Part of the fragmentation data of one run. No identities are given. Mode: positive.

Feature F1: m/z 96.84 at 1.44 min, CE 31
strong (>30%): 68.97

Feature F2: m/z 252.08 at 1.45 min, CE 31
strong (>30%): 234.07 206.07 136.08 162.10
medium (5-30%): 192.06 235.12 188.11 207.11
weak (<5%): 163.13 137.07

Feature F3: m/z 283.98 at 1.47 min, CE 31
strong (>30%): 152.19

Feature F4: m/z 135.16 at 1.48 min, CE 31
strong (>30%): 89.16

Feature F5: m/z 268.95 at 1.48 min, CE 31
strong (>30%): 137.08

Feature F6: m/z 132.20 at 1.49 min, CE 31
strong (>30%): 86.14

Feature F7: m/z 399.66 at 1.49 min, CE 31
strong (>30%): 236.97 381.19 377.94 267.99 164.22 382.29 353.51 235.97 322.82 327.10
medium (5-30%): 254.19 250.29 309.04 272.26

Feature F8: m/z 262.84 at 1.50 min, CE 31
strong (>30%): 230.93 204.13 243.98 216.04 186.90 173.01 217.07 245.06
medium (5-30%): 218.05 131.03 152.22 205.21 132.18 148.10

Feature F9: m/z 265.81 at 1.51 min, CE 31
strong (>30%): 191.10 132.03 219.06 251.01 247.11
medium (5-30%): 233.98 248.21 192.15 190.17 149.94 220.07 256.10 135.18 238.19

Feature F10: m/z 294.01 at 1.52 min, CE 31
strong (>30%): 276.16

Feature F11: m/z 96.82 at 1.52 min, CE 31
strong (>30%): 69.41

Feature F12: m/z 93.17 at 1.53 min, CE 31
strong (>30%): 75.12 77.10
medium (5-30%): 57.13

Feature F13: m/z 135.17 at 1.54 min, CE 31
strong (>30%): 89.26

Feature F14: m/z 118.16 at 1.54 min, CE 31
strong (>30%): 72.12
weak (<5%): 100.09

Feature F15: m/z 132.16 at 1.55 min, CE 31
strong (>30%): 86.14

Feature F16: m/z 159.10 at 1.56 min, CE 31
strong (>30%): 99.15 100.10
medium (5-30%): 141.01 117.10

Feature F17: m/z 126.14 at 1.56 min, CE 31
strong (>30%): 109.08

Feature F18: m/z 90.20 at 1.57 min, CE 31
strong (>30%): 72.04 61.87
weak (<5%): 73.16 60.15

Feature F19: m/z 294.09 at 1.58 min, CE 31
strong (>30%): 276.18

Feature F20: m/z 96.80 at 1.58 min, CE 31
strong (>30%): 79.14 69.10 55.14
medium (5-30%): 96.77 67.17 68.02
weak (<5%): 70.03

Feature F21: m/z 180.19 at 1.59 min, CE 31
strong (>30%): 137.07 163.10 180.17 161.98 135.13 134.09
medium (5-30%): 110.08 133.14 138.17 152.16 165.18
weak (<5%): 164.58 120.11 144.99

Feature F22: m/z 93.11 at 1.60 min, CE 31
strong (>30%): 75.12
medium (5-30%): 57.16

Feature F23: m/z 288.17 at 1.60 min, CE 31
strong (>30%): 270.16

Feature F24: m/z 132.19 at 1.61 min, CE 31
strong (>30%): 86.14

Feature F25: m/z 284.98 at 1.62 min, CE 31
strong (>30%): 153.08

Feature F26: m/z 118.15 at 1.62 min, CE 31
strong (>30%): 72.12
weak (<5%): 100.08

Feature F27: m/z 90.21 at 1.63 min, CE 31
strong (>30%): 72.08 62.01
medium (5-30%): 60.90 73.15
weak (<5%): 59.46 58.42

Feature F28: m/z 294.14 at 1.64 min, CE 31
strong (>30%): 276.14

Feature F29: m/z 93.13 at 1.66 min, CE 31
strong (>30%): 75.05
medium (5-30%): 57.09

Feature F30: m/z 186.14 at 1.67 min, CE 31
strong (>30%): 169.06 167.07 110.17 170.02 168.20
medium (5-30%): 123.13 157.03 139.23 140.19 151.06 143.09 158.23 138.33 120.13

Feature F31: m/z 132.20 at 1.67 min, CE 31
strong (>30%): 86.14

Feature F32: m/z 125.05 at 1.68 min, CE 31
strong (>30%): 107.11 69.06
medium (5-30%): 97.09 82.15 81.10 125.20 96.27 106.22 68.15 108.14
weak (<5%): 79.20 95.22 83.05 98.23

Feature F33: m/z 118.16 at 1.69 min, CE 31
strong (>30%): 72.12
weak (<5%): 100.17

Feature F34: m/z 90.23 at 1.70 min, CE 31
strong (>30%): 72.04 62.03
medium (5-30%): 61.34 73.13
weak (<5%): 90.15

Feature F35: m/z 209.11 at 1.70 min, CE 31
strong (>30%): 192.15

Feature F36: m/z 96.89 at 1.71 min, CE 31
strong (>30%): 69.04 79.20
medium (5-30%): 55.15 97.15 67.16

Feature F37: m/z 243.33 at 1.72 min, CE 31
strong (>30%): 193.26
medium (5-30%): 215.25 173.26 123.11
weak (<5%): 102.22 164.75 194.19

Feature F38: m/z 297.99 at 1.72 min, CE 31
strong (>30%): 152.21

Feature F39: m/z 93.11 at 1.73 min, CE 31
strong (>30%): 75.10
medium (5-30%): 57.16

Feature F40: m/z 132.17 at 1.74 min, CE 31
strong (>30%): 86.27

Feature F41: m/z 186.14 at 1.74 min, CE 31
strong (>30%): 167.06 169.09 110.06 168.25 170.08
medium (5-30%): 157.05 139.12 123.21 140.13 158.10 151.11 143.00 138.11 126.22

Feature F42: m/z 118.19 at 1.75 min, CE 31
strong (>30%): 72.11

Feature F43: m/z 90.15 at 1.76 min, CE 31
strong (>30%): 72.14 62.05
medium (5-30%): 61.08 73.25
weak (<5%): 90.15

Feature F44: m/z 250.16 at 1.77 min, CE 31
strong (>30%): 136.08
weak (<5%): 137.09 232.05 231.05

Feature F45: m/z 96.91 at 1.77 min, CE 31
strong (>30%): 79.15 69.07 55.15
medium (5-30%): 97.05 67.17
weak (<5%): 81.20

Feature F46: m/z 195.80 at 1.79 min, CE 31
strong (>30%): 163.91
medium (5-30%): 133.14 89.16 177.05 178.06 151.15 70.12 138.22
weak (<5%): 167.08 152.10 107.16 179.06 154.15 150.32

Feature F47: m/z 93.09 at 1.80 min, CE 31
strong (>30%): 75.15
medium (5-30%): 57.15

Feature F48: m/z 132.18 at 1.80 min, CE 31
strong (>30%): 86.12

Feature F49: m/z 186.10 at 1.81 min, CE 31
strong (>30%): 134.04 167.07
medium (5-30%): 169.00 110.11 168.07 170.03 157.11 135.13 123.24 140.15 139.13
weak (<5%): 143.06 151.23 126.08

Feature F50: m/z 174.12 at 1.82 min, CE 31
strong (>30%): 128.18
medium (5-30%): 127.17
weak (<5%): 157.18 126.30 156.09

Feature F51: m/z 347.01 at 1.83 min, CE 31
strong (>30%): 174.24
weak (<5%): 128.15

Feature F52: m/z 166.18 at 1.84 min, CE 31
strong (>30%): 120.08
weak (<5%): 149.08 121.11

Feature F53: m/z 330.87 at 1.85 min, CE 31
strong (>30%): 166.06
medium (5-30%): 120.19

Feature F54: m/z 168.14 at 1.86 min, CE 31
strong (>30%): 121.13
medium (5-30%): 120.12 122.20
weak (<5%): 150.08

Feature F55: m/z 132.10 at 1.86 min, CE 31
strong (>30%): 103.09 104.09
weak (<5%): 105.18 88.96

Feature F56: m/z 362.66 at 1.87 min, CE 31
strong (>30%): 344.12
medium (5-30%): 166.16 345.19 316.28
weak (<5%): 197.13 319.16 248.97 354.21 317.11 307.64 194.15 318.27 299.08 315.57

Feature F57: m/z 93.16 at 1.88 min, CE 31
strong (>30%): 75.14
medium (5-30%): 57.17

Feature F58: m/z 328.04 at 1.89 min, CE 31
strong (>30%): 310.17

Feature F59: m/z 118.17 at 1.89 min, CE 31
strong (>30%): 72.13

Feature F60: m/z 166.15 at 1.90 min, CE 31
strong (>30%): 120.13
weak (<5%): 149.05

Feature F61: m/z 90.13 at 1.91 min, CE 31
strong (>30%): 72.11 62.09 61.43
medium (5-30%): 73.22
weak (<5%): 89.97 60.18

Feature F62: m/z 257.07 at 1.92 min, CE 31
strong (>30%): 223.66 193.27
medium (5-30%): 238.27 123.15 210.41
weak (<5%): 164.80 143.22 240.04 239.09 173.17 195.20 202.18

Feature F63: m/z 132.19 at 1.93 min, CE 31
strong (>30%): 86.14

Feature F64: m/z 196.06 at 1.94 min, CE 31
strong (>30%): 121.07 168.07 163.97
medium (5-30%): 181.08 133.09 89.17 169.14 177.05 196.05 140.13 178.08
weak (<5%): 151.16 70.18 182.12

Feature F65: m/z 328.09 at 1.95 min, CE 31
strong (>30%): 310.13

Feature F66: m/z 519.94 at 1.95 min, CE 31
strong (>30%): 196.09
medium (5-30%): 358.02
weak (<5%): 357.36 154.16

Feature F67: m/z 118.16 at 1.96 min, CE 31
strong (>30%): 72.14

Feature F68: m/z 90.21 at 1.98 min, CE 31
strong (>30%): 72.08 61.98
medium (5-30%): 61.01 73.18
weak (<5%): 90.22

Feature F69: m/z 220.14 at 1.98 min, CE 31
strong (>30%): 202.06 90.09
medium (5-30%): 184.11
weak (<5%): 116.06 174.24 72.13

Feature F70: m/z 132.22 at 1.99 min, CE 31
strong (>30%): 86.23

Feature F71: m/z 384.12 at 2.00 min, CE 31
strong (>30%): 252.07
medium (5-30%): 253.12

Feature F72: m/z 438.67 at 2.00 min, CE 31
strong (>30%): 421.07 420.01 196.11 373.13 429.14 376.01
medium (5-30%): 430.18 223.27 308.88 426.35 276.03 362.53 259.33 409.43

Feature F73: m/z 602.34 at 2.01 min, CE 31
strong (>30%): 540.37 503.42
medium (5-30%): 571.97 564.01 406.05 504.53 555.82 586.08 303.16 348.12 559.20 185.12 589.28 275.20

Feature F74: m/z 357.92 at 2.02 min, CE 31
strong (>30%): 196.10
medium (5-30%): 340.27 339.62 269.06
weak (<5%): 154.05 348.97 313.22 311.10 297.16 312.16 341.13 316.20 267.20 137.01

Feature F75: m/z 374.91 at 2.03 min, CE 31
strong (>30%): 358.03 340.18
medium (5-30%): 357.25 356.39
weak (<5%): 298.99

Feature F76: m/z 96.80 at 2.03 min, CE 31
strong (>30%): 69.14 79.13 55.14
medium (5-30%): 97.17 67.12

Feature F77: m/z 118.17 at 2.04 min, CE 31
strong (>30%): 72.25

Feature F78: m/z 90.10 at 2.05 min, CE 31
strong (>30%): 72.11 62.15
medium (5-30%): 61.42 60.35
weak (<5%): 90.06 58.30

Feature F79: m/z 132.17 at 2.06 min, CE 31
strong (>30%): 86.13

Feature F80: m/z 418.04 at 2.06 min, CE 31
strong (>30%): 400.05
weak (<5%): 406.83 384.23 401.11

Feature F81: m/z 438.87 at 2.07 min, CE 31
strong (>30%): 223.14
medium (5-30%): 152.11 224.12
weak (<5%): 360.84 355.76 135.09 153.17 176.18 194.20

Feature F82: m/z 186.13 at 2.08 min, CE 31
strong (>30%): 167.10 169.05 110.09 168.32
medium (5-30%): 170.10 123.09 157.13 139.13 140.13 151.06 125.16 126.09 149.09 143.10

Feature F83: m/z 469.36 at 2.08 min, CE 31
strong (>30%): 185.04 157.14
medium (5-30%): 451.50 448.06 256.14 158.07 454.15 450.20 423.10 186.14 459.33 156.11
weak (<5%): 452.43 419.13

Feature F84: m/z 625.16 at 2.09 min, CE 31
strong (>30%): 503.49 563.67 564.33 572.06 607.37
medium (5-30%): 540.27 608.04 419.11 579.58 532.21 256.06 613.53 609.88 504.36

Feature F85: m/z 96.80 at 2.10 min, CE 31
strong (>30%): 79.11 69.19 55.07
weak (<5%): 67.24 97.08

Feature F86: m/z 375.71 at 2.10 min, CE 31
strong (>30%): 157.14 185.04 358.03 235.09 207.15 242.11 252.81
medium (5-30%): 334.90 336.33 340.13 364.62 280.35 361.40 330.72

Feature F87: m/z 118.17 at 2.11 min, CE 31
strong (>30%): 72.10

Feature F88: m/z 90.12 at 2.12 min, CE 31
strong (>30%): 72.12 61.95
medium (5-30%): 61.10
weak (<5%): 60.31 73.08 89.98 57.97

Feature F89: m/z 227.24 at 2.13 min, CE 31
strong (>30%): 209.16
medium (5-30%): 100.21 210.18
weak (<5%): 117.13

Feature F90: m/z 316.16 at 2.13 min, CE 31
strong (>30%): 270.11
medium (5-30%): 271.12

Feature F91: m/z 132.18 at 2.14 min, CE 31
strong (>30%): 86.26

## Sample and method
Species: Rattus norvegicus
Acquired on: Thermo Q Exactive Orbitrap
Material: brain tissue
Method: positive mode, reversed phase C18-PFP
Sample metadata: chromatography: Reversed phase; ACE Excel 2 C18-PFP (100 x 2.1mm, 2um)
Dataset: Cocaine administration and withdrawal
